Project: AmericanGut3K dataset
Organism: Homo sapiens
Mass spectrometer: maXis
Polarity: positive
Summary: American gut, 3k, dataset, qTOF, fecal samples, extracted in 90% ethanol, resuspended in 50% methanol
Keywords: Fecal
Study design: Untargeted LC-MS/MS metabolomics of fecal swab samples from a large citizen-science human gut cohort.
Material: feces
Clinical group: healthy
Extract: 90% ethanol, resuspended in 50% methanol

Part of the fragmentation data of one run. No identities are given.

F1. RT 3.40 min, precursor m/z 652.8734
moz = [89.057, 133.084, 189.041, 221.134, 331.175, 349.182, 437.237, 622.851, 633.368, 641.883, 642.881, 644.364, 644.867, 645.360]
rel = [55, 79, 29, 23, 23, 24, 47, 29, 50, 36, 26, 100, 40, 46]

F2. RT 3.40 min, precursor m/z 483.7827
moz = [89.058, 133.083, 144.076, 166.088, 177.112, 188.070, 199.125, 210.116, 221.141, 232.135, 254.140, 265.161, 283.174, 450.783]
rel = [100, 68, 15, 41, 36, 10, 12, 18, 15, 11, 17, 13, 14, 10]

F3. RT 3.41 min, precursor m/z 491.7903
moz = [89.057, 131.067, 133.084, 144.075, 151.071, 166.088, 177.110, 188.101, 199.125, 210.115, 221.138, 265.166, 483.277, 483.777]
rel = [100, 12, 97, 18, 13, 18, 50, 18, 20, 29, 19, 15, 32, 24]

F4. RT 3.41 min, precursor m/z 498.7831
moz = [83.050, 89.057, 103.035, 133.082, 155.096, 166.086, 177.106, 195.092, 210.118, 254.141, 319.134, 349.189, 371.232, 497.208]
rel = [45, 60, 43, 61, 53, 43, 100, 48, 57, 48, 40, 42, 49, 69]

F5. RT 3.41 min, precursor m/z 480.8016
moz = [87.043, 89.058, 103.037, 117.087, 133.084, 134.088, 155.098, 166.091, 177.110, 243.149, 353.224, 391.055, 478.563, 479.252]
rel = [19, 77, 55, 14, 100, 13, 56, 22, 18, 19, 16, 13, 14, 28]

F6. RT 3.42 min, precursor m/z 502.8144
moz = [87.042, 89.057, 133.083, 155.100, 166.087, 177.110, 188.102, 199.129, 221.136, 232.133, 243.147, 472.251, 494.298, 501.260]
rel = [19, 100, 70, 19, 18, 31, 19, 28, 22, 10, 14, 9, 11, 40]

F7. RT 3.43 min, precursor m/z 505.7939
moz = [89.058, 102.065, 133.083, 144.074, 166.089, 168.103, 177.109, 188.101, 199.125, 210.112, 232.130, 254.137, 265.165, 483.313]
rel = [100, 18, 98, 39, 55, 13, 69, 39, 33, 41, 26, 16, 12, 13]

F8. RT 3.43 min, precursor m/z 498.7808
moz = [87.042, 89.057, 103.037, 103.073, 133.084, 199.127, 221.140, 234.895, 276.156, 283.149, 422.911, 461.991, 490.263, 490.761]
rel = [34, 61, 21, 47, 100, 26, 35, 21, 20, 24, 19, 20, 28, 37]

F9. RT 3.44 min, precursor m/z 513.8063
moz = [89.058, 133.084, 166.089, 177.111, 188.101, 221.139, 232.131, 254.141, 265.163, 276.156, 502.816, 505.291, 505.790, 506.302]
rel = [73, 100, 21, 56, 27, 22, 39, 41, 18, 33, 40, 74, 21, 19]

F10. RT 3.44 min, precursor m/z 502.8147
moz = [87.042, 89.059, 133.083, 147.065, 155.094, 177.112, 188.103, 219.125, 221.138, 243.149, 251.147, 353.217, 494.809, 501.262]
rel = [22, 80, 90, 18, 12, 100, 37, 16, 31, 16, 12, 16, 13, 38]

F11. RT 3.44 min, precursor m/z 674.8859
moz = [89.058, 95.046, 133.083, 177.109, 327.194, 349.206, 566.616, 655.405, 655.892, 663.899, 664.398, 666.371, 666.875, 672.901]
rel = [54, 38, 100, 47, 21, 23, 18, 18, 19, 24, 30, 100, 59, 22]

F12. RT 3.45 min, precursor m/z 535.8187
moz = [89.058, 133.084, 166.087, 177.110, 188.102, 210.116, 232.127, 254.139, 265.168, 516.313, 524.821, 527.308, 527.808, 535.817]
rel = [40, 100, 18, 33, 19, 16, 19, 18, 25, 17, 17, 71, 34, 76]

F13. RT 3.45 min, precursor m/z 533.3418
moz = [89.058, 133.083, 166.090, 177.111, 210.114, 221.135, 254.142, 265.161, 276.154, 524.832, 525.329, 527.307, 527.801, 533.345]
rel = [70, 100, 52, 52, 31, 40, 43, 28, 49, 49, 57, 82, 33, 29]

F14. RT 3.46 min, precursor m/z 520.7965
moz = [87.042, 89.058, 118.072, 133.084, 177.112, 187.817, 188.107, 199.133, 254.154, 276.148, 441.201, 512.282, 518.815, 520.793]
rel = [18, 100, 15, 44, 34, 19, 16, 19, 17, 16, 16, 48, 20, 38]

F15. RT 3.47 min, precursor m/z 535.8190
moz = [89.058, 133.084, 144.078, 166.089, 177.111, 232.127, 254.140, 265.162, 516.813, 524.830, 525.337, 527.307, 527.808, 535.820]
rel = [85, 88, 22, 43, 49, 21, 48, 19, 27, 54, 19, 70, 71, 100]

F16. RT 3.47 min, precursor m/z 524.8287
moz = [89.058, 107.068, 131.065, 133.084, 155.091, 166.093, 177.109, 188.095, 221.134, 243.150, 276.154, 309.185, 516.308, 523.278]
rel = [100, 12, 20, 69, 11, 21, 66, 15, 49, 22, 15, 12, 13, 67]

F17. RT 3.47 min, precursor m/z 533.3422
moz = [89.059, 133.084, 166.087, 177.109, 188.101, 210.121, 221.139, 233.074, 524.830, 525.836, 527.310, 527.799, 530.761, 531.290]
rel = [100, 70, 24, 37, 28, 16, 18, 21, 20, 21, 48, 30, 16, 39]

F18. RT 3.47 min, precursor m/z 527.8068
moz = [87.042, 89.058, 102.066, 131.076, 133.083, 144.077, 166.087, 177.110, 188.098, 199.122, 210.115, 221.137, 243.151, 481.262]
rel = [10, 67, 12, 10, 100, 23, 14, 35, 14, 10, 29, 26, 12, 10]

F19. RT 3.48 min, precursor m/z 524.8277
moz = [89.058, 133.085, 134.089, 144.072, 166.089, 177.112, 188.101, 199.125, 210.114, 221.138, 222.136, 243.149, 265.160, 523.271]
rel = [80, 100, 13, 13, 22, 91, 19, 25, 17, 32, 12, 16, 19, 36]

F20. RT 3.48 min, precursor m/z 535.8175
moz = [89.057, 103.037, 133.084, 164.100, 166.087, 175.094, 177.111, 188.104, 221.137, 239.114, 524.831, 527.302, 527.811, 535.822]
rel = [99, 25, 100, 14, 16, 18, 53, 15, 30, 19, 16, 34, 41, 35]

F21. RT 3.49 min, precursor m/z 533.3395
moz = [89.058, 103.037, 133.085, 144.074, 147.066, 155.098, 177.109, 199.125, 221.133, 309.191, 483.779, 524.827, 527.298, 530.774]
rel = [100, 33, 56, 25, 17, 20, 26, 36, 23, 23, 17, 30, 43, 18]

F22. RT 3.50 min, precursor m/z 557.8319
moz = [89.057, 133.084, 177.111, 188.105, 210.115, 254.141, 265.163, 546.840, 547.337, 547.839, 549.320, 549.820, 555.861, 557.830]
rel = [46, 58, 33, 11, 20, 18, 10, 23, 18, 13, 50, 39, 18, 100]

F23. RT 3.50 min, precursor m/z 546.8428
moz = [80.052, 87.041, 89.058, 124.078, 133.083, 166.090, 177.112, 188.097, 221.134, 232.126, 243.155, 265.161, 538.313, 545.290]
rel = [10, 31, 100, 9, 69, 33, 61, 21, 31, 16, 14, 11, 10, 87]

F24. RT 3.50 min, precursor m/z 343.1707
moz = [90.065, 105.032, 126.088, 169.098, 177.938, 179.009, 198.929, 215.026, 238.966, 300.079, 305.089, 318.016, 328.115, 343.172]
rel = [7, 11, 11, 9, 10, 7, 6, 7, 7, 7, 6, 7, 9, 100]

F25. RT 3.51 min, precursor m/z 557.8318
moz = [89.057, 133.085, 144.072, 166.088, 177.111, 188.103, 210.118, 221.136, 546.839, 547.349, 549.316, 549.822, 555.853, 557.828]
rel = [70, 100, 19, 20, 73, 28, 22, 37, 53, 44, 64, 41, 37, 53]

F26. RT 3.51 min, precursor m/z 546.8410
moz = [80.053, 89.058, 117.093, 133.083, 164.100, 166.087, 177.107, 199.121, 219.116, 221.136, 538.358, 538.835, 545.289, 546.834]
rel = [31, 100, 16, 92, 17, 19, 47, 33, 17, 68, 15, 17, 60, 14]

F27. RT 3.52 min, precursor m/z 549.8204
moz = [87.041, 89.058, 102.065, 131.072, 133.084, 144.075, 166.095, 175.093, 177.111, 210.116, 221.138, 265.159, 298.161, 549.813]
rel = [16, 100, 19, 18, 43, 23, 16, 14, 59, 22, 17, 19, 17, 18]

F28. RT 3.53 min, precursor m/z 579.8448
moz = [89.058, 102.067, 133.083, 177.109, 188.104, 232.130, 568.851, 569.353, 571.339, 571.834, 572.341, 577.373, 577.870, 579.846]
rel = [94, 24, 67, 31, 22, 23, 67, 37, 60, 85, 22, 25, 41, 100]

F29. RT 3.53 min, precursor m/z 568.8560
moz = [89.058, 102.066, 133.084, 144.077, 155.097, 166.088, 177.110, 210.113, 221.138, 232.129, 265.165, 276.152, 567.300, 568.849]
rel = [100, 19, 77, 24, 17, 22, 63, 25, 59, 32, 34, 14, 71, 29]

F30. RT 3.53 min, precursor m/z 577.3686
moz = [89.057, 133.085, 175.097, 177.110, 188.102, 221.134, 232.128, 568.847, 569.355, 569.857, 571.330, 571.828, 574.319, 577.367]
rel = [100, 57, 15, 23, 28, 17, 41, 56, 33, 18, 52, 17, 12, 24]

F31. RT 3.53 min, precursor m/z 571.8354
moz = [89.058, 133.085, 144.074, 166.086, 177.111, 188.098, 199.119, 210.112, 219.121, 221.133, 254.142, 560.338, 569.375, 569.869]
rel = [60, 100, 12, 14, 76, 14, 10, 18, 8, 20, 8, 9, 10, 8]

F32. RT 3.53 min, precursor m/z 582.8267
moz = [89.058, 133.085, 144.075, 166.089, 210.114, 221.135, 232.129, 254.141, 571.330, 571.847, 579.843, 580.348, 580.849, 582.826]
rel = [46, 21, 13, 15, 13, 11, 13, 12, 46, 20, 74, 44, 13, 100]

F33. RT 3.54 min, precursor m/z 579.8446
moz = [87.043, 89.057, 133.084, 177.109, 188.099, 254.145, 276.156, 568.856, 569.353, 571.335, 571.841, 572.342, 577.367, 579.847]
rel = [19, 75, 80, 26, 20, 19, 19, 32, 38, 59, 28, 23, 44, 100]

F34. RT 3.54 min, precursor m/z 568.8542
moz = [87.042, 89.057, 124.078, 133.084, 134.089, 155.101, 166.089, 177.113, 188.100, 221.142, 243.152, 560.342, 567.304, 568.862]
rel = [9, 85, 10, 100, 14, 8, 16, 46, 17, 15, 18, 15, 45, 10]

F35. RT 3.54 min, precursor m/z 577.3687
moz = [87.043, 89.057, 133.084, 146.093, 177.113, 210.115, 254.144, 265.167, 568.861, 569.365, 571.335, 571.828, 575.790, 577.362]
rel = [29, 56, 100, 27, 58, 21, 27, 19, 25, 21, 41, 26, 17, 40]

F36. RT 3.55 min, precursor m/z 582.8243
moz = [89.057, 133.083, 177.108, 199.122, 210.119, 254.142, 276.155, 571.335, 572.335, 579.312, 579.840, 580.347, 580.852, 582.827]
rel = [80, 82, 62, 22, 21, 34, 18, 32, 15, 16, 61, 34, 24, 100]

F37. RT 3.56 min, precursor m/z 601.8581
moz = [89.057, 133.084, 177.112, 188.105, 254.141, 276.151, 590.848, 591.368, 593.337, 593.847, 594.346, 599.384, 599.882, 601.861]
rel = [82, 72, 35, 15, 21, 14, 20, 15, 38, 34, 14, 50, 22, 100]

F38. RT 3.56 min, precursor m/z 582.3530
moz = [89.057, 90.061, 131.069, 133.084, 155.098, 177.109, 199.124, 210.120, 221.140, 232.129, 571.335, 579.316, 579.848, 580.349]
rel = [64, 12, 17, 100, 13, 56, 27, 15, 22, 14, 12, 22, 29, 19]

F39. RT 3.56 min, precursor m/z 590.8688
moz = [89.057, 131.067, 133.084, 144.077, 177.109, 189.043, 210.128, 221.135, 230.151, 243.151, 582.356, 582.844, 589.310, 590.869]
rel = [62, 17, 99, 30, 77, 14, 16, 54, 12, 12, 15, 13, 100, 12]

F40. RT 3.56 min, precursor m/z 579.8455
moz = [89.056, 103.037, 133.083, 144.075, 155.103, 177.110, 199.121, 221.136, 243.153, 568.854, 569.359, 571.327, 571.840, 579.852]
rel = [84, 17, 100, 15, 25, 57, 28, 28, 20, 17, 19, 34, 23, 29]

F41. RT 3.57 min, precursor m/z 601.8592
moz = [89.057, 133.084, 144.077, 166.087, 177.110, 188.099, 210.114, 590.869, 591.374, 593.348, 593.843, 599.379, 599.876, 601.858]
rel = [41, 93, 32, 17, 27, 19, 21, 32, 32, 40, 34, 41, 58, 100]

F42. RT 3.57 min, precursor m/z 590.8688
moz = [87.041, 89.058, 102.066, 103.038, 133.082, 166.087, 177.110, 188.104, 232.126, 243.147, 283.176, 582.352, 589.313, 590.867]
rel = [8, 45, 13, 11, 100, 16, 38, 15, 9, 11, 14, 9, 35, 15]

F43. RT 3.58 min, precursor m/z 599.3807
moz = [89.058, 103.039, 131.069, 133.085, 166.088, 173.078, 175.094, 177.111, 590.872, 591.367, 593.348, 593.845, 597.299, 599.386]
rel = [100, 18, 13, 64, 16, 15, 13, 55, 24, 17, 72, 32, 17, 62]

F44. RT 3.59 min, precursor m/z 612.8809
moz = [89.057, 103.036, 131.067, 133.083, 166.087, 177.112, 188.102, 208.139, 221.136, 298.170, 327.198, 609.310, 611.321, 612.882]
rel = [83, 12, 15, 100, 29, 36, 25, 12, 40, 15, 13, 12, 71, 13]

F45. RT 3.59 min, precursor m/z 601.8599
moz = [89.058, 103.035, 133.083, 134.086, 144.078, 175.096, 177.110, 221.135, 590.866, 591.366, 593.343, 593.852, 599.881, 601.859]
rel = [81, 16, 100, 28, 21, 24, 81, 28, 21, 16, 26, 20, 19, 36]

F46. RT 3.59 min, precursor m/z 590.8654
moz = [89.056, 103.037, 133.085, 177.110, 210.111, 219.126, 221.139, 232.125, 243.153, 285.111, 327.700, 575.405, 588.839, 589.300]
rel = [100, 56, 54, 44, 18, 15, 40, 14, 15, 13, 13, 13, 15, 50]

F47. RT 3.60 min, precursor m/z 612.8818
moz = [89.058, 133.083, 134.087, 177.109, 199.126, 210.110, 221.136, 222.146, 232.127, 243.147, 276.157, 609.850, 611.327, 612.880]
rel = [100, 64, 19, 59, 23, 16, 29, 19, 27, 18, 14, 14, 79, 35]

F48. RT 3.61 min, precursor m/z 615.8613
moz = [89.058, 95.046, 133.084, 147.063, 166.091, 175.095, 177.112, 199.123, 221.136, 232.126, 254.138, 265.163, 296.200, 613.390]
rel = [60, 11, 100, 10, 11, 11, 41, 12, 13, 17, 17, 22, 10, 10]

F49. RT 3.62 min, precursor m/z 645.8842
moz = [89.057, 90.062, 133.083, 166.089, 177.110, 221.143, 265.162, 298.165, 634.898, 637.365, 637.870, 643.405, 643.916, 645.891]
rel = [100, 16, 99, 42, 32, 16, 15, 19, 77, 23, 29, 65, 34, 53]

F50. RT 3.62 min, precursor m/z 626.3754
moz = [80.052, 89.055, 133.083, 166.090, 177.111, 199.122, 221.140, 265.165, 615.360, 622.041, 623.029, 623.885, 624.035, 624.376]
rel = [12, 12, 43, 9, 26, 13, 11, 9, 17, 11, 100, 41, 33, 13]

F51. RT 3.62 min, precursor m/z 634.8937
moz = [87.042, 89.058, 124.079, 131.070, 133.084, 134.083, 166.084, 177.110, 199.122, 210.115, 221.140, 232.125, 631.329, 633.339]
rel = [16, 55, 20, 13, 100, 9, 10, 24, 12, 13, 13, 17, 10, 57]

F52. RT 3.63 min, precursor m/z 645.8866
moz = [89.057, 133.085, 177.109, 188.104, 221.141, 265.154, 295.695, 634.895, 635.388, 637.372, 637.882, 643.412, 643.907, 645.886]
rel = [49, 55, 27, 9, 11, 12, 9, 33, 24, 27, 19, 40, 17, 100]

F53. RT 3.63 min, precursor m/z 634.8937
moz = [87.042, 89.057, 102.064, 133.083, 175.094, 177.111, 178.117, 199.124, 221.139, 232.127, 243.146, 626.886, 631.863, 633.344]
rel = [13, 97, 14, 100, 14, 40, 13, 12, 27, 20, 20, 13, 12, 47]

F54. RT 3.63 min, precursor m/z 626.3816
moz = [89.058, 133.083, 155.100, 177.111, 199.123, 221.135, 243.151, 265.153, 541.006, 615.849, 623.030, 623.877, 624.034, 624.372]
rel = [30, 54, 11, 29, 16, 17, 12, 10, 13, 10, 100, 14, 45, 10]

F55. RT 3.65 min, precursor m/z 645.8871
moz = [89.058, 102.065, 131.067, 133.085, 155.095, 188.105, 221.137, 254.144, 634.889, 635.400, 637.364, 637.875, 643.909, 645.886]
rel = [68, 23, 19, 93, 19, 23, 37, 23, 25, 20, 30, 36, 23, 100]

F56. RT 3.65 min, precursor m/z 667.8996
moz = [89.057, 133.083, 166.087, 177.111, 221.137, 648.389, 656.913, 657.410, 657.906, 659.393, 659.880, 665.425, 665.929, 667.894]
rel = [33, 37, 14, 21, 27, 17, 25, 15, 21, 14, 13, 60, 29, 100]

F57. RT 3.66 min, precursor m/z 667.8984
moz = [89.059, 133.082, 144.082, 177.109, 473.168, 611.313, 648.380, 656.910, 657.415, 659.374, 659.895, 665.425, 665.921, 667.900]
rel = [83, 90, 18, 58, 19, 18, 19, 56, 28, 31, 20, 28, 41, 100]

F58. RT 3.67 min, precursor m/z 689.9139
moz = [89.058, 133.084, 166.090, 177.110, 243.145, 309.194, 678.922, 679.424, 679.922, 681.408, 682.396, 687.433, 687.934, 689.907]
rel = [34, 53, 28, 31, 20, 12, 28, 31, 15, 32, 16, 48, 41, 100]

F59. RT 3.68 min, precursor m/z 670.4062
moz = [87.042, 89.058, 133.084, 177.110, 208.126, 221.137, 283.169, 648.826, 659.392, 659.871, 660.389, 667.888, 668.404, 668.902]
rel = [18, 100, 57, 96, 19, 23, 17, 16, 15, 14, 24, 24, 18, 17]

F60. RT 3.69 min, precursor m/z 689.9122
moz = [87.043, 89.057, 133.083, 177.110, 188.116, 197.099, 243.149, 638.599, 678.930, 679.428, 681.906, 687.425, 687.931, 689.908]
rel = [19, 100, 92, 51, 15, 15, 17, 15, 15, 25, 19, 60, 60, 76]

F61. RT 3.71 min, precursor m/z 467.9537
moz = [89.058, 124.080, 133.083, 144.074, 155.096, 166.088, 177.110, 188.100, 215.125, 216.130, 221.137, 265.161, 303.173, 453.262]
rel = [57, 21, 100, 13, 14, 20, 47, 23, 92, 12, 18, 19, 23, 22]

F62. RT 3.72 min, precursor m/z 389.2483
moz = [95.083, 124.077, 161.092, 206.932, 211.095, 230.994, 240.017, 269.162, 343.068, 343.140, 387.043, 387.235, 387.449, 389.251]
rel = [2, 2, 3, 2, 2, 2, 2, 2, 2, 2, 2, 11, 3, 100]

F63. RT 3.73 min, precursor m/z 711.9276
moz = [89.056, 133.083, 134.085, 177.109, 201.126, 221.140, 256.166, 287.172, 311.095, 343.007, 548.617, 709.445, 709.952, 711.919]
rel = [19, 68, 14, 38, 20, 30, 25, 29, 16, 17, 15, 54, 19, 100]

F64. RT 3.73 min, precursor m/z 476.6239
moz = [89.058, 90.061, 102.065, 124.078, 131.066, 133.083, 146.091, 155.097, 164.104, 168.106, 177.111, 199.125, 207.794, 474.239]
rel = [71, 12, 24, 46, 19, 100, 41, 56, 12, 17, 62, 19, 13, 11]

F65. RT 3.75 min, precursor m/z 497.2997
moz = [89.057, 102.065, 124.078, 133.083, 144.075, 155.096, 177.112, 188.100, 199.123, 210.116, 215.127, 221.133, 243.153, 494.291]
rel = [60, 19, 14, 100, 22, 23, 36, 16, 19, 15, 53, 18, 27, 21]

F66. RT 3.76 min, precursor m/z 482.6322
moz = [87.043, 89.057, 102.067, 133.083, 133.965, 146.093, 168.107, 177.107, 209.764, 210.118, 215.125, 225.044, 422.271, 459.994]
rel = [36, 80, 22, 88, 14, 21, 26, 32, 14, 18, 100, 14, 16, 13]

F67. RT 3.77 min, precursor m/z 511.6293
moz = [87.040, 89.057, 124.076, 131.061, 133.082, 144.076, 146.092, 177.109, 188.103, 215.126, 216.129, 221.138, 479.284, 497.288]
rel = [19, 53, 27, 18, 78, 21, 20, 39, 18, 100, 19, 21, 41, 50]

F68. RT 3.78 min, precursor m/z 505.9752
moz = [89.058, 90.062, 102.065, 124.078, 133.085, 134.086, 146.093, 155.097, 168.107, 177.111, 190.121, 199.123, 221.134, 254.146]
rel = [89, 15, 32, 20, 100, 15, 15, 39, 15, 75, 14, 22, 34, 13]

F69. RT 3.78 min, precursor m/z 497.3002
moz = [80.053, 87.041, 89.057, 124.078, 131.039, 133.085, 144.078, 177.107, 188.101, 215.127, 216.128, 243.148, 259.156, 479.284]
rel = [12, 9, 30, 26, 8, 39, 10, 33, 12, 100, 12, 9, 8, 23]

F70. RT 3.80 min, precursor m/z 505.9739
moz = [80.052, 87.041, 89.058, 102.064, 124.078, 133.083, 134.089, 155.099, 168.107, 177.111, 199.123, 210.118, 221.134, 232.131]
rel = [26, 33, 95, 33, 21, 100, 18, 39, 26, 80, 24, 22, 71, 21]

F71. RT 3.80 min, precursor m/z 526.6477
moz = [87.042, 89.056, 102.066, 103.038, 131.069, 133.085, 155.096, 166.088, 177.111, 210.115, 215.129, 232.131, 254.133, 519.317]
rel = [29, 57, 23, 13, 14, 100, 38, 42, 89, 18, 43, 21, 13, 14]

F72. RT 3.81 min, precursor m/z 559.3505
moz = [89.056, 133.084, 197.117, 215.126, 216.130, 259.152, 303.177, 347.202, 523.310, 524.318, 541.315, 542.325, 557.308, 559.344]
rel = [7, 13, 5, 100, 7, 12, 8, 9, 16, 8, 12, 7, 5, 7]

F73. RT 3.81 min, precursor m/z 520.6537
moz = [80.052, 87.043, 89.057, 133.063, 133.084, 155.098, 166.091, 168.106, 175.091, 177.111, 199.123, 221.136, 233.790, 243.153]
rel = [13, 12, 82, 14, 100, 37, 14, 16, 16, 64, 23, 20, 18, 14]

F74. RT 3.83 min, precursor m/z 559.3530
moz = [89.057, 133.083, 177.110, 197.116, 215.126, 216.130, 259.152, 303.181, 347.208, 523.310, 541.320, 542.326, 557.313, 559.349]
rel = [7, 15, 7, 7, 100, 8, 13, 13, 6, 31, 20, 6, 12, 17]

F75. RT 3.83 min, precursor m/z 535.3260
moz = [87.041, 89.056, 102.065, 124.081, 133.084, 134.087, 146.089, 155.096, 166.086, 168.105, 177.110, 199.122, 221.136, 533.256]
rel = [29, 81, 31, 22, 74, 26, 43, 86, 27, 25, 100, 31, 39, 73]

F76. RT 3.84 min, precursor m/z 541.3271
moz = [89.059, 90.060, 133.083, 144.078, 146.093, 168.106, 177.110, 199.131, 215.126, 221.085, 221.139, 391.236, 459.286, 523.313]
rel = [60, 13, 36, 28, 26, 21, 47, 11, 100, 10, 21, 13, 13, 19]

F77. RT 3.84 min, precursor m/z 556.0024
moz = [80.053, 89.057, 133.086, 166.085, 177.111, 188.103, 197.115, 210.115, 215.126, 259.153, 303.187, 309.189, 523.311, 541.322]
rel = [16, 47, 65, 18, 43, 34, 13, 17, 100, 22, 12, 16, 34, 38]

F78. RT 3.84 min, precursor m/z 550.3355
moz = [80.052, 87.042, 88.047, 89.057, 102.067, 124.079, 133.084, 146.095, 155.097, 177.110, 199.125, 221.136, 547.271, 547.643]
rel = [23, 21, 16, 73, 22, 29, 100, 43, 47, 88, 31, 25, 20, 16]

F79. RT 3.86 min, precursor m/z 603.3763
moz = [89.056, 125.095, 133.087, 177.113, 197.115, 215.126, 216.127, 259.152, 303.180, 567.335, 585.345, 586.350, 587.350, 603.377]
rel = [9, 5, 16, 11, 10, 100, 16, 20, 12, 26, 20, 7, 6, 26]

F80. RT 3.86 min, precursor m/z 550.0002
moz = [80.053, 89.058, 102.065, 117.090, 124.079, 133.084, 146.090, 155.099, 177.111, 199.126, 221.138, 243.150, 265.167, 378.999]
rel = [18, 36, 17, 17, 20, 100, 14, 34, 74, 16, 47, 35, 15, 14]

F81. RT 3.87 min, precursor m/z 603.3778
moz = [125.094, 133.083, 197.116, 215.126, 216.132, 241.145, 259.150, 303.179, 347.201, 567.343, 568.347, 585.351, 586.342, 603.379]
rel = [8, 11, 8, 100, 11, 7, 10, 5, 9, 9, 8, 14, 4, 32]

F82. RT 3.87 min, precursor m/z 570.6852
moz = [87.042, 89.058, 102.063, 124.081, 133.083, 144.075, 155.095, 166.088, 177.113, 210.114, 215.126, 221.137, 222.152, 322.198]
rel = [37, 100, 17, 31, 66, 30, 18, 17, 59, 26, 66, 25, 15, 14]

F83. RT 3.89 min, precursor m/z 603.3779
moz = [87.043, 89.058, 133.085, 166.089, 210.109, 215.126, 259.153, 303.179, 567.342, 585.347, 600.020, 601.336, 601.672, 603.377]
rel = [11, 24, 24, 10, 13, 100, 38, 10, 10, 16, 12, 29, 18, 36]

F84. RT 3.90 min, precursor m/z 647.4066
moz = [89.058, 133.085, 177.113, 197.116, 215.127, 216.129, 259.154, 303.174, 347.207, 463.252, 611.362, 629.370, 630.370, 647.401]
rel = [11, 12, 5, 7, 100, 9, 19, 13, 6, 6, 8, 10, 8, 20]

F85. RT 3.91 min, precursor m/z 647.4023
moz = [89.056, 125.095, 133.085, 177.111, 197.113, 215.126, 216.129, 259.150, 303.179, 347.204, 391.231, 611.364, 629.374, 647.405]
rel = [11, 4, 10, 5, 4, 100, 8, 11, 16, 4, 4, 8, 17, 21]

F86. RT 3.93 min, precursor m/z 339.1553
moz = [84.076, 126.089, 127.107, 179.115, 192.051, 201.067, 215.116, 217.050, 223.065, 291.106, 317.657, 337.067, 337.106, 337.158]
rel = [57, 89, 62, 68, 60, 60, 70, 60, 77, 55, 100, 94, 57, 57]

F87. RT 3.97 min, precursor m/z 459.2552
moz = [89.056, 120.035, 202.079, 243.976, 267.058, 267.178, 275.116, 281.137, 299.135, 318.844, 369.119, 388.883, 442.052, 459.257]
rel = [25, 7, 8, 8, 7, 8, 6, 7, 7, 6, 6, 7, 7, 100]

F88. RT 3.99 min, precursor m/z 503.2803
moz = [87.040, 89.056, 111.076, 115.074, 124.078, 133.084, 140.067, 146.094, 177.109, 204.766, 221.138, 345.146, 501.310, 503.281]
rel = [11, 17, 9, 9, 28, 33, 10, 23, 24, 10, 12, 12, 12, 100]

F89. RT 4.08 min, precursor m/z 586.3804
moz = [89.058, 133.088, 188.103, 199.133, 233.806, 279.810, 283.156, 287.183, 299.129, 530.266, 551.340, 565.781, 569.531, 586.385]
rel = [31, 19, 32, 100, 14, 10, 9, 9, 9, 9, 22, 9, 9, 77]

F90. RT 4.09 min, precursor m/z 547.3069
moz = [89.056, 115.074, 121.061, 124.080, 133.083, 146.096, 155.093, 181.125, 199.131, 294.830, 470.211, 479.275, 492.270, 547.308]
rel = [17, 6, 5, 6, 10, 6, 5, 5, 15, 5, 5, 5, 6, 100]

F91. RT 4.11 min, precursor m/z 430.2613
moz = [115.051, 121.065, 149.095, 165.055, 171.082, 189.039, 202.090, 215.044, 225.055, 254.009, 280.918, 369.674, 397.261, 408.764]
rel = [8, 25, 100, 19, 8, 8, 8, 8, 15, 10, 8, 10, 10, 14]
